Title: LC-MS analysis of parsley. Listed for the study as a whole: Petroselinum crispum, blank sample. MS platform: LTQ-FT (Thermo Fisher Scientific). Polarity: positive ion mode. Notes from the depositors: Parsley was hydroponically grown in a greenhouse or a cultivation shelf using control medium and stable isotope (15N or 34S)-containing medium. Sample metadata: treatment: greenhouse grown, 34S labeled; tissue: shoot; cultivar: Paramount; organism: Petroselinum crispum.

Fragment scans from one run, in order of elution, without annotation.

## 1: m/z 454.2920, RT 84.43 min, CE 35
#peak_mz	Relative
163.2002	1.5
198.0873	2.3
238.1775	1.0
267.2191	1.0
291.1636	3.6
299.2936	1.9
301.3481	1.4
313.3300	57.8
363.1393	1.0
393.3156	2.8
395.4367	1.8
396.4829	1.9
404.8239	1.3
408.3337	5.6
436.1544	100.0
437.2571	9.0

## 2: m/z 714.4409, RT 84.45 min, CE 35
#peak_mz	Relative
397.3455	14.3
411.3531	9.5
451.5276	9.4
459.5514	13.8
499.3636	15.9
517.2877	100.0
547.3205	11.9
558.4602	10.2
567.3172	11.7
568.2078	9.5
578.6202	9.8
616.7017	16.7
628.9678	11.0
631.3822	12.3
633.0013	14.0
660.1307	13.5
661.0775	29.7
667.5651	15.6
669.5325	10.6
679.3387	33.8
692.5740	9.1
696.4495	26.8

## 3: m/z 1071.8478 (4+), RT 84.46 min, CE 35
#peak_mz	Relative
409.3457	14.9
508.3202	16.0
778.5283	9.5
845.1733	19.7
846.1548	10.3
908.6689	31.5
909.6208	70.2
910.4712	11.5
1212.8594	7.1
1215.2101	8.1
1226.4572	6.9
1234.9456	60.4
1235.9620	50.1
1236.7419	15.4
1259.7347	27.2
1277.8647	6.8
1293.1340	100.0
1322.1477	19.4
1365.0848	7.5
1538.0574	9.2
1819.4645	6.7
1961.9479	7.3

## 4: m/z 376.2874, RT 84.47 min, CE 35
#peak_mz	Relative
151.1649	7.8
205.1952	8.8
206.1039	8.0
223.1686	7.6
241.2360	6.3
258.1448	6.6
273.2941	14.9
274.2306	19.4
283.1632	5.7
292.1101	6.1
316.2043	8.7
317.0036	11.5
327.2060	8.4
330.1837	11.0
332.3213	7.5
334.9521	10.8
341.0972	22.6
345.0918	9.4
348.1945	6.6
358.2500	100.0
362.8290	8.9
366.9545	21.3

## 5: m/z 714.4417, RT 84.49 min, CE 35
#peak_mz	Relative
293.9917	6.9
307.3497	7.3
434.2256	4.7
459.0455	6.4
481.2793	5.1
499.2789	35.5
511.0491	5.6
517.3386	100.0
569.2960	5.6
599.3793	5.8
601.6227	23.8
625.4915	4.7
629.2252	5.0
643.3499	6.2
654.2722	6.9
661.3677	33.2
668.3578	4.7
678.2192	22.1
679.0873	8.6
687.4724	7.9
696.2233	26.6
697.2269	7.7

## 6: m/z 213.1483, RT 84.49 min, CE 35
#peak_mz	Relative
181.0314	100.0
195.0577	1.5

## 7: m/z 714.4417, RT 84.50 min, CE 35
#peak_mz	Relative
295.0586	22.8
385.3416	21.4
413.5069	21.3
477.9509	18.3
499.4836	17.5
502.1960	24.3
509.3005	18.2
517.5175	40.2
518.5027	47.1
539.3732	20.6
629.3557	20.6
641.2712	65.2
644.1838	33.4
661.5557	25.1
662.4217	24.3
671.1088	61.1
679.5462	100.0
683.2691	42.6
687.0742	18.5
692.0455	61.7
696.5300	25.1
697.5425	32.6

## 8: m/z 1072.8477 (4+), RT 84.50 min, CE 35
#peak_mz	Relative
409.3162	25.7
508.4160	9.1
650.6116	6.0
842.5586	8.7
843.3475	8.2
844.8121	27.8
908.5557	35.1
909.4270	68.2
910.2798	14.3
1216.1743	12.5
1234.9089	100.0
1235.6797	48.9
1236.5612	13.9
1259.8550	25.1
1292.9622	54.0
1293.5720	19.0
1300.2437	6.3
1301.1462	9.7
1365.2880	11.3
1611.9257	6.1
1661.5891	9.8
1690.0447	6.2

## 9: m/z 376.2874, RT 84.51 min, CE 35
#peak_mz	Relative
206.0574	41.0
224.2791	10.0
224.9705	10.0
243.0826	13.7
260.2383	10.5
276.2596	10.6
283.1086	100.0
303.3048	12.7
305.0445	12.7
313.1382	12.7
319.2287	15.1
329.9886	45.4
331.2082	15.9
340.0626	36.9
340.9178	17.8
342.2017	13.2
345.1406	14.6
357.1329	18.3
358.1557	89.1
359.1518	54.9
362.1770	9.6
367.2122	53.2

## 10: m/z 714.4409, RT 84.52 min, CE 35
#peak_mz	Relative
241.2955	14.5
268.2541	13.0
295.1075	15.1
389.4634	15.6
424.4468	16.8
429.2758	19.0
470.8986	23.5
483.4146	50.0
489.2302	13.6
513.0272	20.8
518.2492	100.0
534.8238	13.1
557.9815	13.1
573.1299	20.7
585.4548	12.3
602.9627	33.3
618.6808	35.0
625.6345	29.7
655.2391	38.7
662.2917	66.5
671.7335	31.9
697.3802	85.2

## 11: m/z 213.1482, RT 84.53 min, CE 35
#peak_mz	Relative
181.0536	100.0
195.0718	2.5

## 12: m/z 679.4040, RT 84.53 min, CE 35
#peak_mz	Relative
239.1537	7.9
257.1104	5.6
337.3673	8.5
339.2303	5.7
425.4746	7.6
451.2590	10.5
457.1155	6.7
509.1530	8.0
515.2512	11.4
517.3340	26.5
519.3768	35.1
520.4056	46.7
527.5285	8.8
537.1530	9.7
538.2015	12.1
587.2368	10.1
617.3611	6.3
625.6711	14.1
636.3314	6.1
643.4373	5.5
661.2874	100.0
662.1183	6.1

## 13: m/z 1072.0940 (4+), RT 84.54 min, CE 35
#peak_mz	Relative
409.2961	25.6
491.1460	13.1
508.2162	16.1
835.5676	13.7
842.8785	22.9
844.3225	16.5
851.7965	19.4
884.5109	20.7
899.8561	14.4
908.3900	98.4
909.2157	23.1
964.5287	17.3
967.3812	13.1
1046.0961	26.4
1227.4795	13.1
1234.7797	100.0
1235.4656	25.8
1259.4221	58.6
1292.4675	62.8
1300.1030	25.8
1364.4930	14.1
1463.9403	11.6

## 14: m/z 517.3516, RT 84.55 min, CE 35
#peak_mz	Relative
147.0753	4.1
157.1403	5.6
175.0293	10.6
185.0989	3.4
193.1021	27.1
199.1565	3.1
211.1690	60.0
215.2074	9.6
227.0843	3.4
249.1611	6.0
255.1776	3.9
267.2192	12.7
273.2985	6.3
285.3114	7.5
307.3340	9.2
353.1957	5.1
389.2633	4.7
407.4407	13.3
425.3657	13.2
443.3267	11.4
481.3835	8.9
499.3980	100.0

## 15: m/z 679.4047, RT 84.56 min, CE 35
#peak_mz	Relative
211.0829	8.6
307.3383	10.6
355.1358	7.8
377.1354	8.0
415.1078	9.8
417.4279	7.7
427.1462	10.9
453.7947	7.4
499.3108	17.0
503.1772	7.6
513.3809	8.0
517.3862	49.3
519.4835	22.9
520.5242	36.7
533.5855	7.7
537.8901	12.5
549.2189	7.9
619.4559	12.5
623.2166	10.1
625.2473	15.3
660.0709	7.7
661.3349	100.0

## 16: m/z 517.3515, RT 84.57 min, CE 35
#peak_mz	Relative
157.0464	2.7
173.0564	2.8
175.0787	8.8
193.1600	33.7
211.1586	50.1
213.1635	2.6
249.2404	4.3
267.1394	14.9
273.2414	4.2
285.1724	6.7
307.2919	10.1
353.3479	3.7
361.3232	3.5
379.2798	2.8
389.3541	5.0
393.3151	2.5
407.3623	14.0
419.1936	3.3
425.4717	14.7
443.4221	13.0
481.4152	7.0
499.3177	100.0

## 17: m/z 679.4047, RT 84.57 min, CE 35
#peak_mz	Relative
211.2282	7.3
308.0602	9.4
309.3688	6.3
313.2591	6.1
338.2098	8.1
349.1714	6.5
360.3475	6.5
391.4594	7.3
396.4011	8.6
442.2366	8.1
475.5683	9.2
499.5284	6.8
518.4363	72.9
520.5043	29.4
521.5306	6.8
535.3329	8.1
584.5840	6.5
598.4800	7.0
620.3517	9.9
630.9907	8.5
644.2239	11.5
662.1679	100.0

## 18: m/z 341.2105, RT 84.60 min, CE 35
#peak_mz	Relative
120.9961	2.7
134.9834	5.5
136.9923	6.5
149.0752	7.8
163.1133	2.3
175.0534	3.2
177.0654	2.7
191.1409	2.2
203.0302	2.7
205.0796	2.0
217.1267	5.7
231.1458	3.2
241.2423	3.5
243.1594	32.4
245.1605	4.3
247.2138	5.2
259.2193	4.6
285.0134	2.4
299.0880	2.2
305.3239	2.3
323.2156	100.0
325.0076	4.3

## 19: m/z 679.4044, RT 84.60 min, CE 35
#peak_mz	Relative
234.9112	8.7
256.2657	12.1
272.0281	14.6
334.1446	9.5
339.0888	9.5
355.1064	8.9
415.2911	11.2
434.9722	9.2
498.2931	16.7
500.5821	14.0
517.5941	19.5
518.4875	27.0
521.5723	8.2
522.5770	16.4
535.4694	9.8
563.5906	12.6
602.5168	10.9
618.5146	8.7
620.3445	24.0
648.5574	9.8
661.2737	10.3
662.3517	100.0

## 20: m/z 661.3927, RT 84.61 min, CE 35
#peak_mz	Relative
208.9836	15.3
211.0753	15.6
267.0241	10.9
273.2401	9.3
285.0943	17.0
307.1354	11.2
337.3766	10.4
341.2054	12.6
355.1700	17.1
359.2380	11.2
397.4336	9.2
411.2883	21.9
415.3585	8.7
433.2758	11.4
499.4351	73.9
513.4629	9.7
517.4490	27.1
541.6637	13.3
587.4933	10.2
625.5494	60.4
642.7460	10.3
643.4517	100.0

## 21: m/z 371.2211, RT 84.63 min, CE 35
#peak_mz	Relative
133.0968	12.2
164.9992	11.3
177.1745	4.1
205.0690	6.4
212.1401	6.2
220.9924	17.5
245.2557	4.2
253.1679	6.1
254.9932	10.8
271.0302	5.3
281.3274	7.6
297.1814	9.1
306.9771	4.0
310.8167	10.5
314.3449	3.8
315.1449	4.3
329.1034	11.2
335.2265	6.3
339.1628	5.9
353.4229	100.0
355.2540	6.6
362.3066	4.1

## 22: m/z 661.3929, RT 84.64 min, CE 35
#peak_mz	Relative
193.2367	6.2
211.1547	22.1
283.1615	9.5
301.3376	6.3
307.2986	8.2
323.3949	6.7
329.1578	8.2
355.3225	18.9
359.3715	11.3
403.3647	6.7
411.3022	16.2
415.4734	14.1
425.2568	8.8
433.3239	12.0
497.4150	6.4
499.4178	56.2
515.3932	10.7
517.3590	33.6
597.3382	7.3
607.4882	19.0
625.2441	49.9
643.2996	100.0

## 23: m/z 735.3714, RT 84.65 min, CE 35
#peak_mz	Relative
221.0936	13.3
260.9855	15.6
359.1529	17.6
395.0272	21.5
424.2790	17.7
485.4807	34.9
503.1349	16.6
507.3922	100.0
517.3301	16.2
522.4368	15.1
523.4948	16.2
559.1772	28.4
563.4759	13.8
572.6505	22.0
573.5472	35.1
624.3171	14.1
625.2857	20.0
642.5751	63.3
653.3000	11.7
716.5020	28.9
717.4656	95.9
718.5110	15.7

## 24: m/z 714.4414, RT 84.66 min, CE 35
#peak_mz	Relative
321.3693	47.7
332.9534	24.9
390.6576	20.9
415.2556	33.0
418.4489	20.9
445.6844	24.9
456.4757	23.5
469.5453	28.8
488.1551	26.2
505.4656	34.8
519.3253	100.0
529.1607	23.6
541.1691	26.9
544.5170	25.9
554.4557	22.9
572.9633	28.9
586.3658	41.0
610.6361	21.4
641.5507	26.8
670.3899	43.9
680.4811	25.7
698.5641	42.6

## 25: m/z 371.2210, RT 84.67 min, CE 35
#peak_mz	Relative
148.9016	6.9
164.9175	19.0
176.9430	9.5
205.1534	16.1
221.1108	11.5
246.8749	7.1
271.0715	8.7
273.2916	9.6
289.1711	11.1
294.1821	6.5
297.0917	11.5
299.0683	7.1
314.9252	6.3
325.1820	12.8
327.1295	11.9
329.2903	17.5
339.1436	8.4
342.8156	25.1
352.4183	23.9
353.3249	100.0
354.9409	19.7
362.3690	10.0

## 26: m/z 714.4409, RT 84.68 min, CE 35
#peak_mz	Relative
267.1353	45.0
306.8528	17.9
308.2004	19.7
368.3800	18.7
381.3864	19.6
430.9427	19.7
451.0700	36.0
469.2380	21.1
488.3790	23.4
505.5681	45.0
508.9967	23.6
518.8422	100.0
585.6218	17.7
612.2117	17.8
618.2945	18.7
657.4473	19.6
658.4628	19.6
679.8249	26.6
681.1472	28.9
698.2287	42.1
699.2147	47.9
703.5860	23.7

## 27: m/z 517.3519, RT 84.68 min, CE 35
#peak_mz	Relative
174.0139	2.5
175.0893	7.8
193.0276	24.9
194.0980	12.6
211.0340	34.4
212.0779	20.9
249.0707	2.8
250.0673	3.0
267.1736	10.1
268.1142	6.2
271.2101	3.1
285.3470	3.1
307.2492	3.4
324.1694	2.6
390.2962	3.1
408.3408	11.7
426.3859	14.6
444.3872	10.5
462.3251	2.7
464.3040	4.1
482.3604	6.5
500.3828	100.0

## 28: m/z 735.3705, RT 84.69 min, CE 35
#peak_mz	Relative
286.2350	18.8
434.1984	23.0
465.3294	18.7
485.3320	28.2
487.6964	25.5
507.1515	100.0
573.1122	51.8
600.9587	68.4
601.7865	20.0
610.4523	27.8
622.5969	26.9
642.6175	54.8
643.5950	30.1
663.7673	32.6
666.5927	20.8
675.5043	19.0
680.7224	22.1
689.6385	32.0
698.4581	31.7
707.1125	27.8
716.3804	38.7
717.4227	93.6

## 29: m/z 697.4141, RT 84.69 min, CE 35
#peak_mz	Relative
265.1944	16.3
291.3399	17.2
295.3605	15.6
322.9460	27.6
339.2402	33.3
342.3727	22.9
348.8731	25.4
356.9929	16.0
369.3760	27.5
477.4435	15.5
481.3412	30.9
565.4246	26.8
577.4868	15.5
591.2879	29.5
597.6158	18.0
598.2161	15.5
609.2339	35.0
637.6337	29.2
638.3037	32.8
647.2220	24.6
661.7045	39.4
679.2924	100.0

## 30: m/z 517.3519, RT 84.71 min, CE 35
#peak_mz	Relative
157.0374	3.9
175.0089	4.3
176.1512	6.9
193.1296	21.1
194.1531	8.4
211.0766	35.2
212.1814	21.4
215.2347	4.8
227.1132	5.3
232.8809	3.6
267.1503	9.5
268.0644	6.4
271.0879	5.4
285.1535	4.0
307.3533	3.4
308.3398	5.0
390.2388	2.9
408.4166	9.9
426.4174	7.7
444.3056	12.9
482.5256	7.1
500.3729	100.0

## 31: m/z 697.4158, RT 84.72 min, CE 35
#peak_mz	Relative
271.1324	27.6
275.0957	35.0
287.3432	31.1
317.2533	48.6
337.3881	25.4
347.1272	27.7
396.9081	42.8
443.5112	24.9
467.4655	39.7
499.5824	52.0
549.6044	31.6
567.4068	45.4
607.0147	23.8
629.5113	54.7
637.2873	62.7
653.6957	25.8
662.3025	29.7
667.3206	69.7
673.9787	37.5
678.9263	41.0
679.5403	100.0
680.4433	47.6

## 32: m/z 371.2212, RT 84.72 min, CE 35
#peak_mz	Relative
120.8810	5.0
153.1084	7.4
174.1514	4.3
179.0493	4.1
187.1789	7.4
191.0899	8.3
197.0840	3.9
207.2585	3.1
213.2507	3.1
248.0383	4.6
282.1445	3.1
283.2027	9.6
299.2721	3.3
311.3828	4.7
312.0948	3.1
323.0471	3.1
327.3594	5.6
329.0889	3.2
331.2711	5.7
332.3976	3.4
354.8493	100.0
356.8486	16.9

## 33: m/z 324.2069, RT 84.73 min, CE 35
#peak_mz	Relative
212.0987	3.4
268.1379	100.0

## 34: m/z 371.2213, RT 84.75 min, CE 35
#peak_mz	Relative
121.0870	4.9
177.9719	11.5
180.9832	4.9
187.1708	6.2
193.1924	4.9
197.2506	5.6
204.1690	15.8
207.0500	8.0
213.1615	9.7
217.1823	5.0
260.9410	8.9
270.2560	6.8
277.8867	4.9
291.1532	9.9
299.2139	18.1
311.1845	9.0
312.3034	11.9
313.0609	8.5
326.8544	6.7
329.2970	6.5
337.2762	15.1
355.2617	100.0

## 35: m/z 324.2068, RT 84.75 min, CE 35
#peak_mz	Relative
212.1649	3.1
268.1370	100.0

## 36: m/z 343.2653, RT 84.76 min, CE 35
#peak_mz	Relative
137.0513	3.9
149.0297	12.6
153.0831	3.0
163.0602	7.5
177.1330	55.2
189.1707	6.0
191.1613	10.3
201.1431	2.4
203.1279	2.0
207.1353	9.1
219.0410	2.0
225.2349	2.6
227.1449	13.8
243.2163	13.2
245.0287	100.0
259.0799	16.3
261.2592	6.7
269.1537	6.1
273.1803	2.5
287.1080	11.0
307.2018	2.6
325.2082	38.3

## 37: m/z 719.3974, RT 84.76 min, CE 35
#peak_mz	Relative
469.2753	26.6
470.3165	16.7
491.3278	100.0
492.3714	53.2
540.6214	1.0
558.5699	1.8
572.8076	1.8
702.3470	1.8

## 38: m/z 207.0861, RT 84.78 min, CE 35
#peak_mz	Relative
68.9827	3.8
82.9876	7.1
88.8693	14.5
100.9677	3.5
109.0649	8.6
111.0309	9.9
128.9989	30.8
133.0200	38.2
145.0535	24.3
146.8479	27.2
149.1537	5.8
150.9691	78.5
160.9564	3.6
163.0222	3.6
165.0189	4.0
170.9874	3.2
174.9798	3.0
176.0867	8.9
176.9791	10.5
179.0923	3.6
188.9668	100.0
192.1080	5.6

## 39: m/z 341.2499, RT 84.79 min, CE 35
#peak_mz	Relative
106.8498	1.9
109.0655	2.2
121.0602	2.7
135.0268	4.9
137.0451	7.9
149.0452	5.5
163.0729	2.0
173.0114	2.0
177.0536	3.1
187.1183	2.2
203.0594	3.3
217.0638	4.2
231.1113	3.5
241.2404	3.7
243.1611	50.6
245.2114	3.8
247.2503	6.7
259.1333	7.1
285.1440	3.8
299.1738	2.0
305.3313	4.6
323.1957	100.0

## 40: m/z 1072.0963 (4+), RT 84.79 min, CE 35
#peak_mz	Relative
351.3324	9.7
409.3239	21.5
508.3625	11.8
722.3542	9.6
779.0195	11.5
843.5367	11.1
844.2438	26.9
908.4675	100.0
910.2811	9.0
1016.8549	12.9
1025.0837	19.8
1107.7026	9.3
1191.9301	13.4
1221.0864	14.7
1234.8018	91.0
1236.2205	19.4
1258.9131	23.8
1259.6656	18.9
1292.4897	54.1
1370.5382	9.9
1392.2233	15.1
1818.7112	9.3

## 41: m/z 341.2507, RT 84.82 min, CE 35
#peak_mz	Relative
109.0610	2.7
121.0238	4.6
135.0103	3.4
136.9878	6.9
149.0051	5.6
150.9346	2.4
174.9944	2.3
177.0326	3.9
191.0995	3.2
203.2294	2.7
205.1060	2.3
217.1449	3.9
231.2320	2.7
241.1848	3.0
243.1982	54.6
245.2995	3.4
247.2261	7.1
259.1003	6.5
285.1943	3.3
299.1564	2.6
305.2864	3.3
323.2372	100.0

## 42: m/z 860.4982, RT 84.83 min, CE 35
#peak_mz	Relative
307.3674	4.4
327.3036	2.0
389.0596	3.1
391.1147	3.7
399.3875	3.0
415.5074	4.0
445.3794	3.8
492.5458	2.0
501.3293	100.0
609.1871	2.1
645.3763	35.5
662.5261	3.6
663.2273	4.9
680.5352	2.5
698.2202	2.1
728.0550	5.4
742.9843	1.9
776.6317	3.2
800.5547	2.9
816.1083	2.4
829.8690	2.2
842.3958	14.2

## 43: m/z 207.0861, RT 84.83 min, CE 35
#peak_mz	Relative
68.8898	4.6
80.9432	2.5
82.9657	5.9
88.8684	16.6
98.9534	2.0
108.9726	9.2
110.9639	9.6
128.9469	24.6
133.0348	38.5
145.0684	24.7
146.9755	20.7
148.9585	6.7
151.0700	83.3
161.0569	4.9
164.8396	4.5
171.0476	2.5
175.0972	2.4
176.1041	15.0
177.1272	10.3
178.9736	4.6
188.9473	100.0
191.9501	3.8

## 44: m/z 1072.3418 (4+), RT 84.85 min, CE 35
#peak_mz	Relative
409.3147	28.5
508.5277	7.9
778.8639	15.4
843.0425	11.5
844.2284	13.0
908.6157	62.6
909.4371	26.9
1002.0985	10.1
1169.3217	18.6
1234.8945	100.0
1236.0114	25.9
1259.0623	16.8
1259.9021	18.4
1292.5758	62.5
1293.5581	18.2
1301.0195	16.4
1314.7289	9.0
1414.2377	9.2
1443.3281	10.2
1661.3837	8.1
1816.9841	12.0
1960.9563	7.4

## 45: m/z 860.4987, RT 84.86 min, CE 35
#peak_mz	Relative
287.2777	3.3
390.1318	2.3
415.3063	2.4
441.1418	7.1
479.3735	2.2
483.4343	5.5
501.4158	100.0
519.6034	4.1
559.5715	2.9
564.4947	3.7
566.5406	2.4
567.2289	3.6
585.6105	4.7
609.3515	4.9
645.4106	29.4
663.1934	3.2
698.2308	3.8
699.7922	2.7
736.3924	2.4
758.8397	3.5
824.4428	5.2
831.3087	2.4

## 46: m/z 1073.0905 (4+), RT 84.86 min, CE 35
#peak_mz	Relative
409.3039	36.5
508.4425	17.4
779.3921	10.2
843.1726	10.8
845.5031	15.1
901.4500	8.8
908.4983	14.4
909.6808	76.6
910.6410	16.7
1108.3785	8.4
1169.7268	14.0
1211.4117	12.6
1234.8633	51.4
1235.7067	83.7
1236.5352	37.2
1249.9359	9.4
1260.8177	13.0
1293.1873	100.0
1294.0397	12.8
1322.4932	22.1
1364.9812	9.9
1548.0073	8.4

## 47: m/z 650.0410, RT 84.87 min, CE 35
#peak_mz	Relative
235.0943	75.0
307.0054	36.8
341.3011	51.7
382.2398	30.1
393.0681	34.9
411.4828	67.1
461.4722	64.1
470.4324	44.0
478.4179	38.9
488.5361	31.1
491.4502	32.2
536.6594	29.2
575.2551	32.2
588.5713	46.8
591.4254	53.7
592.8820	39.5
605.7657	30.3
613.4638	36.8
618.2026	53.6
631.4836	100.0
632.5536	67.6
640.0617	48.7

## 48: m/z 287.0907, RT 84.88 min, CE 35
#peak_mz	Relative
201.0437	3.7
202.1764	7.5
202.9797	100.0
215.1351	2.7
217.1253	1.1
269.0973	3.9

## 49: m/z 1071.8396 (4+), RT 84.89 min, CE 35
#peak_mz	Relative
409.3507	24.6
508.2453	7.4
778.8518	9.6
843.0461	12.4
844.5844	20.8
851.8311	4.9
870.4215	6.0
894.8679	6.1
908.6176	58.4
909.5128	21.4
921.3469	7.0
1107.4888	5.2
1169.6068	12.1
1222.8076	6.8
1234.7688	100.0
1235.8578	5.9
1259.5345	5.1
1268.5940	8.2
1292.7726	25.9
1322.2064	5.2
1445.1680	4.1
1746.1180	6.8

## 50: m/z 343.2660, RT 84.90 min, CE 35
#peak_mz	Relative
109.0027	2.3
121.0694	2.5
137.0843	4.4
149.0189	17.5
153.1307	3.5
163.1068	12.5
175.1134	2.5
177.0585	65.1
189.0996	7.2
191.1097	10.9
207.1051	12.4
225.0872	3.7
227.1714	18.4
241.1765	2.5
243.1143	15.1
245.0706	100.0
259.1310	18.9
261.1512	10.7
269.2356	6.7
287.0930	14.4
307.2160	3.7
325.2210	46.8

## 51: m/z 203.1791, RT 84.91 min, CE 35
#peak_mz	Relative
80.9662	8.8
92.9927	1.7
94.9295	27.0
96.9843	1.7
105.0592	26.4
106.9545	12.6
109.0205	17.6
111.0704	1.9
119.0054	55.8
121.0878	14.5
123.1382	6.0
132.9856	48.9
135.0094	1.6
145.1245	1.7
147.0283	100.0
157.1279	1.2
158.8819	1.8
161.0981	36.2
175.1130	28.7
185.0770	8.2
188.1316	1.5

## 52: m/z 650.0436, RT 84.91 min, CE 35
#peak_mz	Relative
237.0792	17.7
271.1212	28.5
323.2871	21.1
354.0613	14.5
357.3794	15.8
396.0675	26.1
403.3450	19.4
409.4263	16.9
433.4977	20.6
459.4490	42.4
491.2326	30.0
509.7150	24.7
514.9534	18.6
517.7038	20.4
585.5970	15.7
593.4871	18.2
599.0592	17.1
613.1976	12.9
614.3072	15.5
631.2027	100.0
632.1981	30.9
634.1887	23.4

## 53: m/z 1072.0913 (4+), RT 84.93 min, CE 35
#peak_mz	Relative
409.3583	26.0
410.3734	9.7
508.5159	9.1
579.3868	9.4
778.8992	12.3
828.8523	10.2
842.8147	13.2
844.8525	9.2
908.7563	39.0
909.4113	34.1
1006.8552	9.3
1025.3252	10.5
1074.9480	9.0
1107.5924	23.6
1225.5129	9.5
1234.8833	100.0
1235.9662	60.5
1249.3217	9.9
1259.9106	24.7
1292.7163	77.1
1322.2521	8.8
1370.9186	9.9

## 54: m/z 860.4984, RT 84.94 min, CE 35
#peak_mz	Relative
353.1899	6.1
410.3600	8.0
455.3956	5.5
469.5258	6.9
484.4697	6.6
501.3151	55.5
502.4807	100.0
519.1581	9.7
551.4616	23.6
552.1974	22.8
587.1970	9.1
593.1418	9.3
646.3615	62.8
663.2616	9.2
679.2606	5.2
717.3604	10.0
745.2675	6.5
773.2516	5.9
808.7285	8.2
825.9459	10.1
843.6642	6.4
850.2662	6.1

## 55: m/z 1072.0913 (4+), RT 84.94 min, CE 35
#peak_mz	Relative
409.2975	20.4
508.4514	9.3
778.4490	9.0
842.8562	14.3
843.7314	15.8
844.6621	14.3
845.8322	19.7
853.1254	16.5
895.8347	9.3
909.3257	64.7
909.9849	47.0
1006.7745	8.7
1226.1948	9.3
1234.9395	65.7
1235.8815	38.6
1236.6016	26.7
1260.3120	37.4
1293.2670	100.0
1294.1421	10.7
1301.4558	16.9
1322.2948	35.8
1323.0259	9.8

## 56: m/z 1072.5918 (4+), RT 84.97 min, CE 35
#peak_mz	Relative
409.3054	19.0
778.4919	8.1
843.1367	8.2
844.9373	12.7
845.5620	8.0
908.5669	41.3
909.4760	52.1
910.0797	11.2
964.4480	11.9
1074.9316	8.9
1107.3943	17.5
1225.5874	15.3
1234.9321	100.0
1235.8662	33.7
1258.9670	9.8
1259.7853	15.9
1292.6466	52.4
1300.8749	8.8
1321.4958	11.2
1322.2355	9.1
1507.4437	9.7
1538.4913	7.1

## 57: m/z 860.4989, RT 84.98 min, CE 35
#peak_mz	Relative
318.3211	7.4
403.2496	5.9
427.4080	7.2
434.0192	6.2
483.3358	5.7
501.5070	35.8
502.4285	100.0
551.4147	25.7
573.5017	5.2
592.5029	5.2
645.2260	20.0
646.4575	54.9
653.6285	9.1
699.5809	10.3
731.4617	9.1
745.5172	5.7
773.4752	12.0
815.3277	7.9
825.9000	16.1
829.3543	10.3
843.6032	16.1
846.0483	5.4

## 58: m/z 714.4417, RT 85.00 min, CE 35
#peak_mz	Relative
263.0757	10.8
273.1643	4.7
323.2848	4.3
397.2800	3.7
399.3959	7.7
450.2930	4.1
454.1775	6.1
458.5385	4.9
459.2789	4.3
480.8450	5.3
499.3000	17.7
517.4199	100.0
535.2955	4.1
552.3912	4.9
592.1570	3.7
653.1396	5.3
661.3104	34.7
678.6633	22.7
679.8058	4.8
695.7426	13.2
696.5908	8.2
697.6890	3.7

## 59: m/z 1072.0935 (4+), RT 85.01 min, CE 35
#peak_mz	Relative
409.2903	25.2
508.4238	19.4
778.8468	7.1
786.9240	10.2
843.2887	19.5
844.2057	8.4
845.6617	12.3
908.9553	63.9
910.0713	41.6
1107.8093	9.9
1169.8220	9.6
1226.0093	8.5
1234.9893	100.0
1235.9474	53.1
1249.0458	7.6
1254.8101	8.4
1260.0447	18.8
1292.4912	15.6
1293.3391	80.2
1301.2546	16.5
1321.9756	30.5
1466.0671	8.0

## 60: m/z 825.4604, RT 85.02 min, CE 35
#peak_mz	Relative
249.0758	51.0
330.0510	28.6
471.5188	24.7
485.0048	39.2
493.0015	35.0
529.4657	28.7
544.0809	75.0
550.2300	22.8
595.2330	20.4
606.3448	43.5
609.2631	47.6
645.7615	62.4
653.7883	20.4
691.6668	35.5
693.4651	100.0
705.5676	24.9
751.4398	30.9
781.1385	16.1
793.2527	24.8
807.7941	53.6

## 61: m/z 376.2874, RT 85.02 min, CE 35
#peak_mz	Relative
110.9778	11.0
115.9693	4.4
156.1270	6.1
177.0084	6.1
190.1173	4.4
276.1326	10.7
277.1936	7.2
283.1064	21.7
283.9252	8.3
286.2756	6.5
287.1702	4.1
313.2841	8.8
318.1201	7.9
321.0345	6.5
332.1455	5.1
340.2387	13.8
341.1988	18.0
344.2225	4.4
349.4032	4.6
358.1523	100.0
359.0808	20.3
372.2025	7.2

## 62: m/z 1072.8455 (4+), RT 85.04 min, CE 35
#peak_mz	Relative
409.5189	16.9
508.4321	8.0
579.2825	9.9
778.9891	13.4
842.9821	10.6
844.4719	19.2
845.3035	10.2
846.0564	7.6
908.9036	52.5
909.6909	69.1
910.6708	7.1
1108.1572	17.2
1225.5015	6.3
1234.9614	100.0
1235.8081	60.7
1236.7695	25.0
1259.9304	30.7
1293.1925	64.4
1301.9298	9.3
1322.2145	24.8
1365.2426	11.5
1661.0173	8.4

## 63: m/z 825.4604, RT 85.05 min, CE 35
#peak_mz	Relative
351.1029	28.8
361.4262	25.6
378.9558	51.3
381.3447	21.0
387.0751	100.0
430.2517	22.3
449.1763	60.1
450.0646	40.2
463.2012	59.4
513.0695	28.8
540.4430	33.8
621.1981	36.8
673.4131	27.2
693.2093	39.1
705.9189	28.8
753.3380	65.6
767.5765	19.1
779.0565	99.6
787.2380	38.4
789.3736	23.9
791.6401	57.9
807.4550	39.5
